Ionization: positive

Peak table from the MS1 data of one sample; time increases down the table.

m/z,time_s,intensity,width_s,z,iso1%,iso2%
102.094,835,9.1e0,9,-,-,-
284.921,835,3.0e1,18,-,-,-
186.989,835,2.7e1,6,-,-,-
435.258,835,1.7e1,9,-,-,-
702.528,835,1.3e1,8,-,-,-
145.964,836,2.1e1,7,-,-,-
165.997,836,1.9e1,4,-,-,-
101.512,836,1.2e1,4,-,-,-
102.131,836,8.1e0,9,-,-,-
243.896,837,5.1e1,13,-,-,-
112.522,837,3.4e1,32,-,-,-
110.023,837,1.8e1,6,-,-,-
144.984,837,1.8e1,5,-,-,-
143.965,837,5.5e1,22,-,-,-
313.913,838,1.5e1,6,-,-,-
707.470,838,1.0e1,4,-,-,-
156.996,838,1.0e1,7,-,-,-
101.013,839,1.4e1,9,-,-,-
658.523,839,1.3e1,9,-,-,-
790.594,839,1.1e1,4,-,-,-
613.228,839,1.6e1,4,-,-,-
550.416,841,9.1e0,4,-,-,-
417.262,841,3.2e1,4,-,-,-
115.972,841,2.5e1,5,-,-,-
245.892,841,2.0e1,5,-,-,-
140.999,842,4.5e1,23,-,-,-
337.286,842,3.6e1,4,-,-,-
100.016,842,1.8e1,8,-,-,-
540.203,843,3.5e1,8,-,-,-
141.992,843,3.2e1,4,-,-,-
115.968,843,2.1e1,6,-,-,-
527.457,843,9.1e0,6,-,-,-
154.976,844,1.2e1,5,-,-,-
399.312,844,1.1e1,4,-,-,-
571.481,844,9.1e0,3,-,-,-
502.729,844,8.1e0,8,-,-,-
141.962,844,2.6e1,4,-,-,-
113.969,844,1.7e1,12,-,-,-
291.616,845,2.0e1,8,-,-,-
101.507,845,1.0e1,5,-,-,-
182.969,845,3.9e1,11,-,-,-
466.427,845,1.8e1,5,-,-,-
487.369,846,1.4e1,4,-,-,-
537.207,846,2.0e1,3,-,-,-
482.417,846,1.2e1,6,-,-,-
483.276,847,4.9e1,5,-,-,-
290.616,847,3.0e1,10,-,-,-
261.228,847,2.5e1,5,-,-,-
453.399,847,1.0e1,3,-,-,-
965.549,847,3.4e1,6,-,-,-
312.273,847,3.3e1,10,-,-,-
987.531,847,1.2e1,5,-,-,-
378.355,847,1.1e1,4,-,-,-
338.161,848,1.8e1,5,-,-,-
271.103,848,4.9e1,24,-,-,-
333.156,848,2.3e1,3,-,-,-
115.970,848,2.2e1,11,-,-,-
145.963,848,1.8e1,3,-,-,-
338.361,848,1.1e1,4,-,-,-
397.377,848,9.1e0,4,-,-,-
702.552,849,1.7e1,9,-,-,-
113.965,849,1.6e1,9,-,-,-
686.119,849,1.0e1,5,-,-,-
101.511,849,1.0e1,5,-,-,-
102.133,849,1.0e1,8,-,-,-
117.963,849,9.1e0,11,-,-,-
141.004,849,2.8e1,4,-,-,-
223.993,849,2.4e1,4,-,-,-
543.204,849,1.6e1,3,-,-,-
137.969,849,1.1e1,6,-,-,-
506.266,850,2.4e1,4,-,-,-
110.023,850,1.9e1,4,-,-,-
271.605,850,1.6e1,3,-,-,-
537.196,850,2.2e1,5,-,-,-
435.253,851,1.1e1,8,-,-,-
483.281,851,5.5e1,9,-,-,-
243.890,851,4.2e1,3,-,-,-
639.125,851,2.4e1,4,-,-,-
540.197,852,3.4e1,6,-,-,-
291.621,852,2.1e1,10,-,-,-
113.969,852,1.2e1,6,-,-,-
511.737,852,1.0e1,6,-,-,-
353.345,852,1.0e1,4,-,-,-
614.497,852,1.6e1,5,-,-,-
284.922,852,1.5e1,3,-,-,-
493.192,852,8.2e0,6,-,-,-
271.601,853,1.7e1,5,-,-,-
271.107,853,4.4e1,4,-,-,-
182.973,853,3.4e1,4,-,-,-
619.451,853,1.0e1,3,-,-,-
485.292,854,2.9e1,2,-,-,-
422.385,854,1.6e1,5,-,-,-
969.566,854,1.1e1,5,-,-,-
352.328,854,3.0e1,5,-,-,-
312.271,854,3.0e1,3,-,-,-
101.075,854,2.8e1,27,-,-,-
263.246,854,2.1e1,3,-,-,-
537.206,855,2.3e1,4,-,-,-
270.610,855,1.9e1,5,-,-,-
101.509,855,1.0e1,5,-,-,-
502.239,855,1.4e1,5,-,-,-
552.550,855,1.2e1,6,-,-,-
300.987,855,9.1e0,5,-,-,-
102.133,855,8.7e0,6,-,-,-
531.400,856,2.7e1,5,-,-,-
526.442,856,2.2e1,4,-,-,-
601.412,856,9.1e0,4,-,-,-
616.415,856,3.3e1,4,-,-,-
512.239,856,1.6e1,4,-,-,-
338.281,856,8.4e0,5,-,-,-
143.964,857,5.0e1,6,-,-,-
599.418,857,4.4e1,4,-,-,-
292.622,857,1.0e1,6,-,-,-
618.609,857,9.1e0,5,-,-,-
633.427,857,4.4e1,9,-,-,-
243.894,857,3.8e1,10,-,-,-
600.433,857,2.9e1,8,-,-,-
102.095,857,9.9e0,4,-,-,-
115.971,858,2.6e1,9,-,-,-
290.615,858,2.6e1,4,-,-,-
487.378,858,2.4e1,7,-,-,-
965.547,858,2.2e1,4,-,-,-
284.922,858,1.9e1,4,-,-,-
304.982,858,1.8e1,3,-,-,-
599.425,859,3.8e1,7,-,-,-
101.078,859,2.8e1,5,-,-,-
101.014,859,1.0e1,6,-,-,-
468.475,859,9.1e0,3,-,-,-
540.201,859,3.6e1,3,-,-,-
270.605,859,2.2e1,5,-,-,-
165.992,859,1.8e1,7,-,-,-
1023.484,860,1.9e1,7,-,-,-
102.130,860,1.2e1,10,-,-,-
269.103,860,9.1e0,7,-,-,-
408.368,860,8.3e0,4,-,-,-
449.271,861,5.5e1,11,-,-,-
166.002,861,1.3e1,4,-,-,-
608.608,861,1.0e1,3,-,-,-
304.980,862,2.7e1,4,-,-,-
138.982,862,1.4e1,5,-,-,-
290.618,862,2.4e1,24,-,-,-
513.243,862,1.9e1,4,-,-,-
582.239,862,1.6e1,5,-,-,-
468.280,863,2.4e1,4,-,-,-
443.339,863,2.2e1,8,-,-,-
482.472,863,1.4e1,4,-,-,-
143.964,864,4.5e1,2,-,-,-
291.622,864,2.3e1,2,-,-,-
620.618,864,1.1e1,7,-,-,-
543.211,864,3.9e1,10,-,-,-
608.623,864,1.1e1,4,-,-,-
399.315,865,2.2e1,7,-,-,-
1022.464,865,1.1e1,5,-,-,-
269.981,865,9.1e0,5,-,-,-
483.283,865,3.8e1,15,-,-,-
271.101,865,3.4e1,8,2,44,-
443.345,865,1.9e1,5,-,-,-
101.010,865,1.0e1,9,-,-,-
302.982,866,6.0e1,3,-,-,-
142.996,866,1.6e1,12,-,-,-
1025.495,866,1.5e1,2,-,-,-
538.198,866,1.5e1,4,-,-,-
144.987,866,1.4e1,6,-,-,-
567.597,866,9.1e0,5,-,-,-
291.622,867,2.9e1,3,-,-,-
338.356,867,2.0e1,7,-,-,-
518.477,867,1.0e1,4,-,-,-
182.969,868,3.6e1,16,-,-,-
115.968,868,2.2e1,29,-,-,-
292.119,868,1.1e1,5,-,-,-
545.188,868,9.1e0,5,-,-,-
367.198,868,3.1e1,7,-,-,-
543.202,869,3.9e1,5,1,38,-
144.994,869,1.3e1,9,-,-,-
302.992,869,5.1e1,3,-,-,-
543.210,870,4.7e1,15,-,-,-
578.196,870,1.8e1,6,-,-,-
592.576,870,1.3e1,5,-,-,-
154.975,870,1.0e1,7,-,-,-
687.144,870,2.3e1,4,-,-,-
284.915,870,1.8e1,4,-,-,-
422.401,870,1.2e1,4,-,-,-
291.619,871,2.9e1,6,-,-,-
468.297,871,2.7e1,5,-,-,-
137.973,871,8.1e0,4,-,-,-
184.993,872,5.7e1,16,-,-,-
967.556,872,3.2e1,9,-,-,-
337.292,872,2.1e1,3,-,-,-
110.022,872,1.7e1,12,-,-,-
141.000,872,3.5e1,9,-,-,-
102.094,873,9.1e0,4,-,-,-
186.984,873,3.1e1,7,-,-,-
540.198,874,3.3e1,5,-,-,-
304.981,874,2.8e1,9,-,-,-
513.243,874,1.3e1,7,-,-,-
544.205,875,1.2e1,5,-,-,-
271.612,875,1.2e1,4,-,-,-
643.135,875,1.1e1,4,-,-,-
141.994,875,3.1e1,5,-,-,-
510.500,875,1.7e1,4,-,-,-
312.266,876,3.0e1,5,-,-,-
270.600,876,1.6e1,4,-,-,-
967.554,876,2.9e1,7,-,-,-
682.171,876,1.0e1,3,-,-,-
291.623,877,2.4e1,6,-,-,-
284.922,877,2.2e1,10,-,-,-
114.020,877,1.0e1,4,-,-,-
584.488,877,1.8e1,5,-,-,-
449.282,878,4.9e1,8,-,-,-
576.551,878,1.3e1,4,-,-,-
300.993,878,1.2e1,5,-,-,-
506.275,878,2.6e1,3,-,-,-
480.471,878,1.8e1,8,-,-,-
546.532,878,1.0e1,6,-,-,-
291.117,878,9.1e0,8,-,-,-
145.965,879,2.4e1,4,-,-,-
685.139,879,1.9e1,6,-,-,-
548.526,879,1.3e1,5,-,-,-
738.402,879,3.5e1,3,-,-,-
660.307,879,2.6e1,4,-,-,-
388.143,879,2.5e1,4,-,-,-
687.156,879,2.3e1,5,-,-,-
970.566,879,1.1e1,4,-,-,-
780.277,880,2.2e1,3,-,-,-
722.382,880,1.0e1,3,-,-,-
636.308,880,3.3e1,2,-,-,-
245.888,880,2.1e1,7,-,-,-
538.541,880,1.6e1,5,-,-,-
468.471,880,1.3e1,6,-,-,-
590.574,880,1.1e1,5,-,-,-
302.991,881,5.2e1,14,-,-,-
560.537,881,1.5e1,3,-,-,-
270.108,882,5.4e1,5,-,-,-
580.216,882,2.2e1,6,-,-,-
1023.475,882,1.5e1,9,-,-,-
508.504,882,2.2e1,6,-,-,-
536.525,882,1.4e1,6,-,-,-
616.593,882,1.0e1,8,-,-,-
223.996,883,3.0e1,5,-,-,-
482.485,883,1.2e1,3,-,-,-
589.440,883,1.2e1,6,-,-,-
484.491,883,1.1e1,4,-,-,-
101.514,883,1.0e1,5,-,-,-
541.466,883,1.3e1,5,-,-,-
145.960,884,2.2e1,4,-,-,-
304.986,884,1.9e1,5,-,-,-
545.424,884,1.6e1,5,-,-,-
505.452,884,8.1e0,3,-,-,-
568.589,885,1.5e1,4,-,-,-
590.563,885,1.3e1,4,-,-,-
113.970,885,1.2e1,7,-,-,-
243.890,885,4.8e1,4,-,-,-
354.345,885,2.8e1,6,-,-,-
142.994,885,1.9e1,3,-,-,-
338.357,885,1.6e1,8,-,-,-
630.602,885,1.1e1,3,-,-,-
593.605,885,1.0e1,4,-,-,-
486.300,886,1.4e1,4,-,-,-
580.232,886,1.3e1,4,-,-,-
302.984,886,5.4e1,7,-,-,-
245.884,886,2.5e1,3,-,-,-
337.282,886,2.3e1,5,-,-,-
538.548,887,1.8e1,5,-,-,-
101.015,887,1.6e1,5,-,-,-
468.469,887,2.0e1,4,-,-,-
594.610,887,1.7e1,4,-,-,-
566.583,887,1.4e1,4,-,-,-
101.009,887,1.4e1,8,-,-,-
634.632,887,1.2e1,5,-,-,-
596.622,888,1.4e1,8,-,-,-
466.450,888,1.3e1,6,-,-,-
182.967,888,4.0e1,8,-,-,-
620.621,888,2.0e1,10,-,-,-
315.288,888,1.2e1,3,-,-,-
579.576,888,1.1e1,3,-,-,-
536.529,889,1.9e1,2,-,-,-
537.211,889,1.0e1,6,-,-,-
543.218,889,3.1e1,3,-,-,-
592.591,889,2.3e1,3,-,-,-
501.394,889,1.5e1,5,-,-,-
591.581,889,9.1e0,5,-,-,-
610.640,890,1.6e1,9,-,-,-
102.134,890,1.5e1,9,-,-,-
244.890,890,1.3e1,3,-,-,-
453.801,890,1.0e1,4,-,-,-
101.073,890,2.7e1,4,-,-,-
506.477,890,2.0e1,4,-,-,-
146.992,890,1.2e1,4,-,-,-
642.620,890,1.0e1,3,-,-,-
544.201,890,9.1e0,6,-,-,-
141.000,891,5.2e1,12,-,-,-
539.202,891,3.7e1,7,-,-,-
291.630,891,2.2e1,5,-,-,-
102.129,891,1.3e1,9,-,-,-
223.994,892,3.6e1,8,-,-,-
520.507,892,2.1e1,3,-,-,-
637.320,892,1.7e1,5,-,-,-
560.533,892,1.4e1,3,-,-,-
927.260,892,9.1e0,6,-,-,-
304.982,893,1.8e1,16,-,-,-
501.370,893,1.5e1,4,-,-,-
635.618,893,1.1e1,4,-,-,-
144.990,893,3.1e1,3,-,-,-
522.510,893,2.4e1,10,-,-,-
114.016,893,1.5e1,7,-,-,-
532.491,894,1.4e1,5,-,-,-
660.649,894,1.2e1,4,-,-,-
457.372,895,2.5e1,4,-,-,-
338.345,895,2.1e1,5,-,-,-
524.508,895,2.0e1,6,-,-,-
687.138,895,1.8e1,5,-,-,-
622.644,895,1.9e1,5,-,-,-
650.679,895,1.7e1,4,-,-,-
586.537,895,1.5e1,5,-,-,-
182.196,895,1.5e1,4,-,-,-
519.478,895,9.1e0,4,-,-,-
112.520,896,5.0e1,13,-,-,-
649.647,896,1.0e1,5,-,-,-
543.204,896,3.6e1,4,-,-,-
592.581,896,2.1e1,3,-,-,-
648.652,896,2.0e1,6,-,-,-
494.483,897,3.1e1,5,-,-,-
550.539,897,2.6e1,4,-,-,-
641.137,897,1.6e1,5,-,-,-
567.580,897,1.0e1,7,-,-,-
314.288,898,5.2e1,5,-,-,-
263.247,898,2.7e1,5,-,-,-
102.131,898,1.5e1,5,-,-,-
636.656,898,1.4e1,5,-,-,-
100.963,898,1.2e1,6,-,-,-
195.137,898,1.0e1,3,-,-,-
339.173,898,5.2e1,6,-,-,-
245.891,898,4.6e1,8,-,-,-
449.280,898,3.8e1,3,-,-,-
580.213,898,2.2e1,4,-,-,-
604.591,898,2.0e1,5,-,-,-
636.643,898,1.7e1,7,-,-,-
600.554,898,1.5e1,5,-,-,-
630.612,898,1.2e1,5,-,-,-
660.636,898,9.1e0,4,-,-,-
506.485,899,2.5e1,10,-,-,-
338.351,899,2.1e1,6,-,-,-
510.506,899,1.9e1,4,-,-,-
482.478,899,1.9e1,12,-,-,-
399.398,899,1.8e1,2,-,-,-
537.523,899,1.5e1,6,-,-,-
595.602,899,1.4e1,4,-,-,-
496.494,899,2.4e1,5,-,-,-
376.335,899,2.0e1,4,-,-,-
633.621,899,1.1e1,5,-,-,-
508.274,900,3.1e1,5,-,-,-
165.994,900,2.6e1,10,-,-,-
564.557,900,2.4e1,8,-,-,-
551.544,900,1.6e1,3,-,-,-
315.285,900,1.3e1,8,-,-,-
354.348,900,6.0e1,9,-,-,-
485.303,900,4.0e1,4,-,-,-
336.336,900,3.8e1,4,-,-,-
149.026,900,1.5e1,5,-,-,-
532.488,900,1.5e1,7,-,-,-
466.436,900,1.4e1,4,-,-,-
637.312,900,1.3e1,8,-,-,-
700.679,900,1.1e1,3,-,-,-
501.396,900,9.1e0,4,-,-,-
136.029,900,8.6e0,4,-,-,-
101.074,901,5.1e1,6,-,-,-
536.523,901,3.2e1,12,-,-,-
550.548,901,2.1e1,5,-,-,-
117.964,901,2.1e1,13,-,-,-
554.459,901,1.0e1,4,-,-,-
113.519,901,8.1e0,10,-,-,-
454.431,901,2.2e1,7,-,-,-
582.602,901,2.0e1,6,-,-,-
632.623,902,1.6e1,4,-,-,-
103.966,902,1.2e1,4,-,-,-
314.284,902,4.3e1,10,-,-,-
101.510,902,3.0e1,12,-,-,-
138.981,902,2.6e1,6,-,-,-
576.552,902,2.1e1,8,-,-,-
927.278,902,1.3e1,6,-,-,-
569.588,902,1.2e1,4,-,-,-
125.976,902,1.1e1,5,-,-,-
505.262,903,2.5e1,5,-,-,-
621.277,903,1.8e1,5,-,-,-
246.891,903,1.3e1,3,-,-,-
579.570,903,1.3e1,5,-,-,-
436.417,903,1.1e1,9,-,-,-
466.268,903,1.0e1,5,-,-,-
449.276,903,3.2e1,8,-,-,-
543.205,903,3.0e1,3,-,-,-
594.603,903,2.6e1,4,-,-,-
114.019,903,2.5e1,4,-,-,-
534.520,903,2.5e1,5,-,-,-
167.993,903,1.4e1,6,-,-,-
497.503,903,1.4e1,4,-,-,-
651.654,903,1.1e1,5,-,-,-
660.655,903,9.1e0,3,-,-,-
284.919,904,4.4e1,11,-,-,-
165.996,904,3.4e1,16,-,-,-
302.990,904,2.9e1,4,-,-,-
